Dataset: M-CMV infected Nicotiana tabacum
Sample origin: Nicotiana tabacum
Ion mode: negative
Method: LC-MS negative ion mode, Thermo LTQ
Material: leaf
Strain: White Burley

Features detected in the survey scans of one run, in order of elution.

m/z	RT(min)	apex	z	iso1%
272.1	1.71	8.9e2	-	-
261.1	1.71	8.8e2	-	-
375.9	1.71	7.5e2	-	-
366.2	1.71	6.0e2	-	-
328.1	1.72	3.6e3	1	33
355.0	1.72	2.5e3	1	37
160.3	1.72	1.3e3	-	-
419.3	1.72	8.3e2	-	-
666.3	1.72	5.5e2	-	-
201.2	1.73	3.3e3	1	15
351.1	1.73	2.0e3	1	37
246.1	1.73	1.3e3	-	-
230.9	1.74	3.8e3	-	-
301.1	1.74	2.9e3	-	-
217.1	1.74	1.8e3	-	-
333.2	1.74	8.0e2	-	-
132.3	1.75	3.6e3	-	-
293.1	1.75	1.2e3	1	28
429.2	1.75	1.2e3	-	-
657.3	1.75	1.1e3	-	-
425.2	1.75	6.2e2	-	-
216.2	1.75	5.7e2	-	-
204.4	1.75	5.3e2	-	-
403.2	1.76	7.9e2	-	-
435.3	1.76	6.6e2	-	-
385.1	1.76	1.6e3	-	-
337.2	1.76	1.2e3	1	37
258.2	1.76	9.5e2	-	-
263.1	1.77	2.7e3	-	-
447.3	1.77	1.4e3	-	-
343.1	1.78	1.7e3	-	-
335.1	1.79	8.8e2	-	-
369.3	1.79	8.3e2	-	-
375.1	1.79	5.3e2	-	-
245.1	1.80	1.5e3	-	-
262.2	1.80	8.9e2	-	-
371.1	1.80	7.0e2	-	-
244.5	1.80	6.5e2	-	-
247.1	1.80	6.4e2	-	-
326.2	1.80	6.1e2	-	-
362.9	1.80	5.7e2	-	-
389.0	1.80	5.5e2	-	-
317.2	1.81	4.9e3	-	-
314.2	1.81	9.3e2	-	-
361.2	1.81	8.3e2	-	-
291.2	1.82	7.6e2	-	-
287.1	1.82	1.8e3	1	28
387.2	1.84	7.6e2	-	-
379.2	1.84	5.7e2	-	-
192.2	1.86	1.3e3	-	-
381.2	1.86	1.2e3	-	-
421.1	1.86	8.1e2	-	-
196.2	1.86	5.7e2	-	-
311.1	1.87	2.6e3	1	17
317.6	1.87	6.9e2	-	-
329.2	1.87	1.5e3	-	-
504.2	1.88	5.1e3	1	21
254.5	1.88	2.5e3	-	-
433.1	1.88	2.0e3	1	32
285.1	1.88	1.7e3	1	25
304.1	1.88	1.2e3	-	-
405.1	1.88	9.0e2	1	38
509.2	1.89	1.8e3	1	31
345.1	1.89	1.3e3	-	-
403.3	1.90	2.0e3	-	-
452.1	1.91	1.6e3	-	-
86.4	1.91	1.5e3	-	-
257.1	1.91	9.6e2	-	-
346.1	1.91	6.7e2	-	-
386.3	1.91	6.7e2	-	-
341.2	1.91	6.4e2	-	-
347.2	1.91	6.0e2	-	-
296.2	1.91	6.0e2	-	-
342.1	1.91	4.0e3	1	38
217.9	1.91	3.1e3	-	-
231.1	1.91	2.4e3	-	-
279.1	1.91	2.3e3	-	-
230.0	1.91	2.0e3	-	-
315.1	1.91	2.0e3	-	-
111.2	1.91	1.7e3	-	-
244.1	1.91	1.7e3	-	-
242.1	1.91	1.6e3	-	-
217.1	1.91	1.4e3	-	-
240.0	1.91	1.4e3	-	-
229.1	1.91	1.4e3	-	-
385.1	1.91	1.3e3	-	-
344.2	1.91	1.2e3	-	-
289.1	1.91	1.2e3	-	-
384.2	1.91	1.1e3	-	-
382.2	1.91	1.1e3	-	-
359.2	1.91	1.0e3	-	-
160.2	1.91	9.8e2	-	-
383.2	1.91	8.9e2	-	-
216.1	1.91	8.1e2	-	-
246.2	1.91	7.8e2	-	-
399.3	1.91	7.7e2	-	-
365.3	1.91	7.0e2	-	-
303.2	1.91	7.0e2	-	-
274.2	1.91	6.9e2	-	-
272.2	1.91	6.4e2	-	-
539.4	1.91	6.2e2	-	-
290.0	1.91	5.9e2	-	-
450.4	1.91	5.8e2	-	-
553.4	1.91	5.8e2	-	-
537.7	1.91	5.6e2	-	-
358.3	1.92	1.3e3	-	-
332.4	1.92	6.9e2	-	-
306.1	1.92	6.7e2	-	-
443.4	1.92	6.6e2	-	-
416.3	1.92	6.3e2	-	-
323.2	1.93	5.5e2	-	-
270.1	1.94	3.5e3	1	23
333.1	1.94	1.6e3	1	29
353.2	1.94	9.6e2	-	-
235.1	1.94	9.2e2	-	-
222.1	1.95	2.0e3	-	-
403.1	1.95	1.5e3	1	42
236.1	1.95	1.4e3	-	-
210.0	1.95	1.2e3	-	-
248.1	1.95	8.3e2	-	-
398.5	1.95	8.0e2	-	-
369.2	1.95	7.5e2	-	-
551.2	1.95	6.8e2	-	-
449.1	1.95	6.7e2	-	-
282.1	1.95	6.4e2	-	-
457.5	1.95	5.3e2	-	-
243.1	1.96	2.4e3	-	-
247.1	1.96	1.6e3	-	-
258.2	1.96	1.3e3	-	-
317.8	1.96	8.3e2	-	-
326.1	1.96	7.2e2	-	-
635.5	1.96	5.3e2	-	-
515.2	1.97	1.3e3	1	50
335.2	1.97	9.3e2	1	37
327.2	1.98	3.7e3	1	25
265.2	1.98	1.8e3	-	-
419.1	1.98	7.0e2	-	-
386.2	1.98	5.5e2	-	-
266.1	1.99	2.0e3	-	-
329.2	1.99	1.2e3	-	-
331.2	1.99	7.5e2	-	-
236.7	2.00	2.5e3	-	-
504.2	2.00	1.6e3	-	-
374.2	2.00	7.7e2	-	-
399.1	2.00	6.3e2	-	-
421.2	2.00	5.5e2	-	-
278.1	2.01	1.2e3	-	-
506.2	2.01	8.4e2	1	41
377.2	2.01	8.4e2	-	-
431.3	2.01	6.8e2	-	-
201.0	2.01	1.9e3	-	-
481.3	2.01	1.5e3	1	36
398.1	2.01	7.7e2	-	-
401.2	2.02	1.4e3	-	-
324.2	2.02	1.2e3	-	-
275.0	2.02	7.3e2	-	-
436.3	2.03	2.2e3	1	37
403.2	2.03	1.2e3	-	-
359.2	2.03	8.2e2	-	-
206.5	2.04	1.5e3	-	-
251.2	2.04	1.4e3	-	-
445.3	2.04	8.1e2	-	-
160.3	2.04	7.9e2	-	-
277.2	2.04	7.5e2	-	-
358.2	2.04	6.1e2	-	-
252.2	2.05	6.1e2	-	-
286.2	2.06	6.8e2	-	-
382.2	2.07	2.4e3	1	28
504.2	2.07	1.7e3	1	34
407.1	2.07	1.3e3	1	34
319.3	2.07	1.1e3	-	-
489.1	2.07	5.9e2	-	-
292.2	2.07	5.8e2	-	-
409.5	2.07	5.3e2	-	-
449.3	2.07	2.6e3	1	27
111.2	2.07	2.0e3	-	-
224.2	2.07	1.3e3	-	-
156.1	2.07	8.8e2	-	-
288.2	2.07	7.3e2	-	-
132.2	2.09	2.3e3	-	-
86.5	2.09	1.5e3	-	-
411.1	2.09	1.2e3	1	44
294.2	2.09	1.2e3	-	-
90.3	2.10	4.1e3	-	-
506.3	2.10	6.7e2	-	-
272.8	2.10	6.1e2	-	-
366.3	2.10	6.1e2	-	-
305.2	2.10	5.4e2	-	-
359.1	2.11	9.9e2	-	-
337.1	2.11	9.0e2	-	-
345.2	2.11	7.7e2	-	-
316.2	2.11	6.5e2	-	-
286.6	2.11	6.0e2	-	-
544.2	2.11	5.9e2	-	-
693.4	2.11	5.5e2	-	-
182.0	2.12	2.6e3	-	-
289.1	2.12	2.5e3	-	-
592.2	2.12	1.8e3	1	28
267.0	2.12	1.0e3	-	-
317.3	2.12	7.6e2	-	-
402.3	2.13	6.0e2	-	-
401.3	2.14	1.2e3	-	-
188.2	2.15	3.8e3	-	-
349.2	2.15	1.6e3	-	-
189.2	2.15	9.9e2	-	-
509.3	2.15	6.2e2	1	46
313.1	2.15	5.5e2	-	-
529.3	2.16	3.2e3	1	22
331.2	2.16	2.5e3	1	29
231.1	2.16	2.1e3	-	-
272.2	2.16	1.6e3	-	-
895.5	2.16	1.4e3	1	75
246.2	2.16	1.3e3	-	-
240.1	2.16	1.1e3	-	-
262.2	2.16	9.1e2	-	-
301.2	2.16	8.9e2	-	-
499.2	2.16	7.1e2	-	-
485.4	2.16	6.4e2	-	-
394.5	2.16	6.0e2	-	-
354.3	2.16	5.5e2	-	-
491.3	2.16	5.3e2	-	-
201.3	2.16	3.8e3	-	-
292.1	2.16	3.4e3	1	28
248.2	2.16	2.2e3	-	-
859.5	2.16	2.0e3	1	78
438.2	2.16	1.9e3	-	-
244.1	2.16	1.7e3	-	-
307.4	2.16	1.7e3	-	-
446.3	2.16	1.4e3	-	-
230.1	2.16	1.4e3	-	-
271.2	2.16	1.4e3	-	-
264.2	2.16	1.3e3	-	-
627.7	2.16	1.3e3	-	-
202.4	2.16	1.1e3	-	-
383.9	2.16	9.4e2	-	-
224.1	2.16	8.7e2	-	-
263.1	2.16	8.7e2	-	-
268.1	2.16	8.6e2	-	-
472.3	2.16	8.2e2	-	-
447.2	2.16	8.1e2	-	-
288.1	2.16	8.0e2	-	-
855.3	2.16	7.3e2	-	-
464.3	2.16	6.7e2	-	-
563.4	2.16	5.8e2	-	-
655.2	2.16	5.4e2	-	-
516.3	2.16	5.4e2	-	-
395.3	2.16	5.3e2	-	-
253.1	2.17	4.0e3	-	-
258.2	2.17	3.9e3	1	22
301.9	2.17	3.8e3	-	-
414.5	2.17	3.1e3	-	-
321.2	2.17	2.1e3	1	36
266.0	2.17	1.3e3	-	-
212.1	2.17	1.1e3	-	-
620.4	2.17	9.1e2	-	-
879.5	2.17	7.8e2	-	-
280.1	2.17	7.6e2	-	-
662.3	2.17	7.4e2	-	-
291.4	2.17	6.8e2	-	-
670.5	2.17	6.4e2	1	56
369.3	2.17	6.3e2	-	-
381.1	2.17	6.2e2	-	-
359.4	2.17	6.2e2	-	-
451.3	2.18	1.8e3	1	24
308.1	2.18	1.7e3	-	-
222.2	2.18	1.6e3	-	-
454.1	2.18	1.5e3	-	-
295.2	2.18	1.2e3	-	-
643.6	2.18	1.1e3	-	-
544.2	2.18	9.9e2	-	-
382.1	2.18	8.3e2	-	-
373.2	2.18	8.1e2	-	-
873.3	2.18	7.4e2	-	-
453.4	2.18	7.2e2	-	-
387.0	2.18	7.1e2	-	-
878.7	2.18	6.6e2	-	-
481.2	2.18	6.5e2	1	42
286.2	2.18	6.1e2	-	-
437.3	2.18	5.7e2	-	-
478.5	2.18	5.5e2	-	-
383.2	2.18	5.4e2	-	-
376.2	2.18	5.3e2	-	-
412.1	2.19	3.8e3	1	33
434.3	2.19	2.5e3	1	27
411.2	2.19	1.5e3	-	-
220.2	2.19	1.2e3	-	-
396.3	2.19	1.1e3	1	38
409.2	2.19	9.9e2	-	-
410.2	2.19	8.6e2	-	-
278.2	2.19	7.9e2	-	-
361.3	2.19	7.8e2	1	38
654.2	2.19	7.2e2	-	-
252.1	2.19	6.8e2	-	-
659.4	2.19	6.6e2	-	-
403.2	2.19	6.4e2	-	-
340.1	2.19	5.7e2	-	-
386.3	2.20	2.4e3	-	-
407.1	2.20	1.8e3	-	-
251.0	2.20	1.6e3	-	-
335.1	2.20	1.1e3	-	-
429.1	2.20	1.1e3	-	-
445.3	2.20	8.9e2	-	-
287.1	2.20	8.6e2	-	-
311.2	2.20	7.7e2	1	33
450.3	2.20	7.4e2	-	-
288.9	2.20	3.8e3	1	18
245.1	2.20	3.8e3	-	-
86.0	2.20	5.8e2	-	-
423.1	2.21	2.4e3	1	26
357.1	2.22	8.3e2	-	-
377.1	2.22	8.2e2	-	-
493.2	2.23	6.5e2	-	-
449.3	2.24	5.3e2	-	-
288.9	2.25	2.7e3	-	-
245.0	2.25	2.6e3	-	-
365.2	2.25	1.3e3	-	-
190.3	2.25	7.7e2	-	-
260.2	2.25	5.5e2	-	-
593.4	2.25	5.2e2	-	-
417.3	2.26	2.0e3	-	-
263.1	2.26	1.7e3	-	-
389.2	2.26	1.3e3	-	-
268.0	2.26	1.1e3	-	-
238.1	2.26	7.0e2	-	-
461.1	2.27	8.6e2	-	-
363.2	2.28	1.6e3	-	-
178.3	2.28	1.4e3	-	-
270.1	2.28	9.5e2	-	-
315.1	2.28	9.2e2	-	-
429.2	2.28	7.0e2	-	-
493.3	2.28	6.9e2	-	-
337.2	2.29	5.1e3	1	23
367.4	2.29	2.9e3	-	-
407.2	2.29	2.0e3	1	35
218.1	2.29	1.7e3	-	-
431.2	2.29	1.7e3	1	29
414.1	2.29	1.6e3	-	-
390.2	2.29	1.4e3	-	-
350.3	2.29	1.3e3	-	-
388.4	2.29	9.0e2	-	-
415.1	2.29	8.8e2	-	-
421.1	2.29	7.3e2	-	-
406.3	2.29	7.2e2	-	-
277.2	2.29	6.7e2	-	-
385.2	2.30	3.4e3	1	35
336.2	2.30	2.3e3	-	-
250.5	2.30	1.7e3	-	-
592.1	2.30	1.1e3	-	-
388.1	2.30	1.1e3	-	-
338.0	2.30	6.2e2	-	-
347.2	2.30	5.6e2	-	-
215.2	2.31	2.4e3	1	26
455.2	2.31	1.8e3	-	-
448.2	2.31	7.9e2	1	44
393.2	2.32	2.1e3	1	25
343.1	2.32	8.6e2	-	-
536.3	2.33	8.1e2	-	-
333.3	2.33	5.9e2	-	-
784.2	2.34	2.4e3	1	28
268.1	2.34	2.1e3	-	-
289.2	2.34	1.6e3	-	-
361.2	2.34	1.1e3	1	32
359.1	2.34	1.1e3	-	-
375.1	2.34	7.8e2	1	41
358.4	2.34	6.1e2	-	-
349.1	2.35	2.3e3	-	-
417.4	2.35	2.0e3	1	36
265.2	2.35	1.3e3	-	-
462.2	2.35	7.8e2	-	-
416.3	2.35	7.0e2	-	-
605.2	2.35	6.6e2	-	-
322.8	2.35	6.6e2	-	-
529.2	2.35	6.4e2	-	-
272.3	2.35	6.2e2	-	-
273.0	2.35	5.9e2	-	-
629.3	2.35	5.4e2	-	-
485.2	2.36	5.7e2	-	-
450.2	2.36	4.9e3	1	25
526.0	2.37	4.2e3	1	28
458.3	2.37	1.1e3	-	-
445.4	2.37	6.5e2	-	-
377.2	2.38	7.2e2	-	-
390.1	2.39	2.1e3	-	-
431.1	2.39	1.5e3	-	-
414.1	2.39	1.2e3	-	-
317.4	2.39	8.4e2	-	-
405.0	2.39	7.0e2	-	-
404.1	2.39	6.4e2	-	-
471.3	2.39	6.1e2	-	-
367.3	2.40	2.5e3	-	-
419.2	2.40	1.5e3	1	37
371.1	2.40	9.1e2	-	-
405.3	2.40	6.9e2	-	-
406.1	2.40	6.3e2	-	-
372.4	2.40	5.8e2	-	-
386.1	2.41	1.5e3	-	-
323.1	2.41	1.4e3	-	-
363.2	2.41	8.4e2	-	-
333.3	2.41	6.1e2	-	-
322.2	2.41	5.8e2	-	-
